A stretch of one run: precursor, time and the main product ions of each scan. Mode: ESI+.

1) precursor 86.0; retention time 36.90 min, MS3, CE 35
# >20%
68.9

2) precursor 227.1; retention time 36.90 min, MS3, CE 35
# >20%
199.2
# <5%
131.8

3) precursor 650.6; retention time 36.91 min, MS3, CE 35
# >20%
507.0 549.8 583.0 620.6
# 5-20%
573.6 614.8 631.3 637.8 642.5
# <5%
213.9 271.1 355.3 427.5 448.9 497.4 576.6 588.8 608.7 611.2 624.4 626.6 639.4

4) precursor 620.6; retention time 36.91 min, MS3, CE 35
# >20%
365.6 544.5 560.2 563.9 577.8 583.4 605.7 609.1 611.5
# 5-20%
436.3 454.2 528.2 545.7 550.2 587.7 588.3
# <5%
206.1 582.2

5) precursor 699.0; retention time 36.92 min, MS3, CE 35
# >20%
556.6 565.1 661.1 672.7 688.6
# 5-20%
457.0 465.6 512.8 566.1 600.0 655.6 656.8 664.4 668.0 676.0 684.0
# <5%
576.5 584.5 591.4 609.5 668.9 689.4

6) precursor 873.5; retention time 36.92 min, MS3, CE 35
# >20%
556.8 564.9 611.9 707.2 711.6 713.1 788.4 799.2 811.6 826.4 830.3 834.9 835.9 836.7 840.3 845.0 851.7 854.2 854.9 857.4 860.0 861.1

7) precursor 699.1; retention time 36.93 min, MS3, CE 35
# >20%
565.2 664.7 676.0 688.9
# 5-20%
441.3 456.9 465.5 477.7 512.3 547.6 556.7 566.0 591.8 611.6 656.6 661.3 667.4 668.1 672.6 684.3 686.8 688.1

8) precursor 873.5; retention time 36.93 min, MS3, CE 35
# >20%
556.2 565.2 704.7 719.1 749.8 806.5 811.7 812.4 817.9 821.6 826.0 829.7 831.1 835.1 840.3 841.8 844.7 845.3 849.1 860.0 864.8
# 5-20%
789.6

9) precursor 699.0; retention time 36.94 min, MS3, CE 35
# >20%
556.3 565.1 664.7 672.8 676.0 688.4
# 5-20%
456.7 465.3 557.2 591.1 649.8 652.2 658.4 659.9 661.3 667.8 684.3
# <5%
466.2 566.7 609.1 623.7 681.0

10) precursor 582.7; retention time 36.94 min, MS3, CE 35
# >20%
489.6 530.7 556.7 564.9 574.2
# 5-20%
313.3 441.4 449.0 465.9 478.5 493.9 501.3 512.7 520.7 526.5 531.7 533.1 537.9 560.8 562.9 563.8 566.0

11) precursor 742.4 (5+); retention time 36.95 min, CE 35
# >20%
699.0 873.4
# 5-20%
695.5 1960.7
# <5%
565.2 700.5 701.1 718.6 788.2 849.1 860.8 869.0 1909.9 1955.5 1965.9 1968.1 1976.6 1981.6 1982.4 1998.2 1999.8

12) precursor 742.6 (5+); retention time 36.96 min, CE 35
# >20%
699.1 873.5
# 5-20%
1956.8 1972.5 1981.1 1985.5
# <5%
564.8 565.6 695.7 788.1 834.7 849.1 861.0 869.0 1937.5 1952.3 1960.8 1976.1 1988.1 1990.1 1994.9 1999.7

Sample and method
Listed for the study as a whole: food metagenome, blank sample
Instrument: LTQ-FT (Thermo Fisher Scientific)
Sample: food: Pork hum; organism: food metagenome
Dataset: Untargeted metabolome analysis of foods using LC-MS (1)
